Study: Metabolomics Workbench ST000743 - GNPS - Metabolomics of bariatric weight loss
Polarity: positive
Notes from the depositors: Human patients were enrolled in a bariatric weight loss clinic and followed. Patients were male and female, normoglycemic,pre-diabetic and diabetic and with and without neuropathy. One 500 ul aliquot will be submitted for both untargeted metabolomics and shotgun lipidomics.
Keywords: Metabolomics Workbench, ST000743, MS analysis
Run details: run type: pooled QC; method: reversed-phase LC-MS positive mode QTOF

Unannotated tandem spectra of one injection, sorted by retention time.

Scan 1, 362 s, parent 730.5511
	mz[184.0732]=100
	mz[185.0762]=24
	mz[712.5851]=7
	mz[728.2679]=4

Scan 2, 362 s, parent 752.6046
	mz[184.0722]=11
	mz[568.5086]=11
	mz[569.5079]=63
	mz[692.4990]=10
	mz[693.4985]=100

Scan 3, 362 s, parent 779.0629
	mz[184.0764]=87
	mz[568.4999]=13
	mz[595.4824]=20
	mz[596.4886]=17
	mz[669.5078]=16
	mz[692.4890]=18
	mz[719.4642]=22
	mz[725.5649]=23
	mz[727.5851]=30
	mz[729.5809]=78
	mz[729.6040]=23
	mz[732.5669]=19
	mz[733.5629]=40
	mz[734.5573]=11
	mz[751.5814]=100
	mz[752.5298]=23
	mz[752.5766]=11
	mz[753.5933]=15
	mz[754.5092]=15
	mz[754.5474]=21
	mz[769.4940]=43
	mz[779.0714]=49

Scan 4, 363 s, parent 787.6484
	mz[184.0722]=32
	mz[185.0729]=3
	mz[727.5674]=13
	mz[728.4896]=4
	mz[729.5927]=100

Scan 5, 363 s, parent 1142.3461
	mz[184.0698]=2
	mz[727.5669]=6
	mz[727.6003]=5
	mz[739.0417]=3
	mz[751.5316]=5
	mz[751.5668]=21
	mz[754.5681]=2
	mz[828.5356]=5
	mz[828.5711]=5
	mz[828.5882]=2
	mz[1142.3481]=100

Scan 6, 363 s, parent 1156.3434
	mz[692.5104]=5
	mz[727.5767]=7
	mz[751.5621]=35
	mz[751.5932]=7
	mz[752.5826]=17
	mz[754.5413]=10
	mz[828.5487]=23
	mz[829.5464]=14
	mz[1156.3341]=100

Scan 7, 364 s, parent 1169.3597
	mz[668.4901]=39
	mz[703.5977]=33
	mz[725.5459]=7
	mz[727.5626]=20
	mz[727.5794]=99
	mz[727.6118]=20
	mz[728.5840]=20
	mz[804.5468]=68
	mz[805.5713]=21
	mz[806.5782]=42
	mz[828.5580]=100
	mz[829.5590]=43
	mz[829.5952]=7
	mz[1165.6028]=34

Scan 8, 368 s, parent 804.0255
	mz[184.0725]=77
	mz[185.0775]=10
	mz[621.4809]=18
	mz[745.4732]=25
	mz[782.5727]=85
	mz[783.5747]=100
	mz[784.5847]=47

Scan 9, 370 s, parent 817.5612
	mz[184.0727]=14
	mz[758.5723]=8
	mz[759.5740]=100

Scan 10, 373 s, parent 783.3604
	mz[125.0002]=6
	mz[184.0733]=100
	mz[185.0762]=33
	mz[781.0773]=8

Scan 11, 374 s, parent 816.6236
	mz[184.0733]=12
	mz[758.5715]=100
	mz[816.6164]=25

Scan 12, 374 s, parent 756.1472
	mz[125.0003]=7
	mz[184.0714]=100
	mz[185.0739]=7
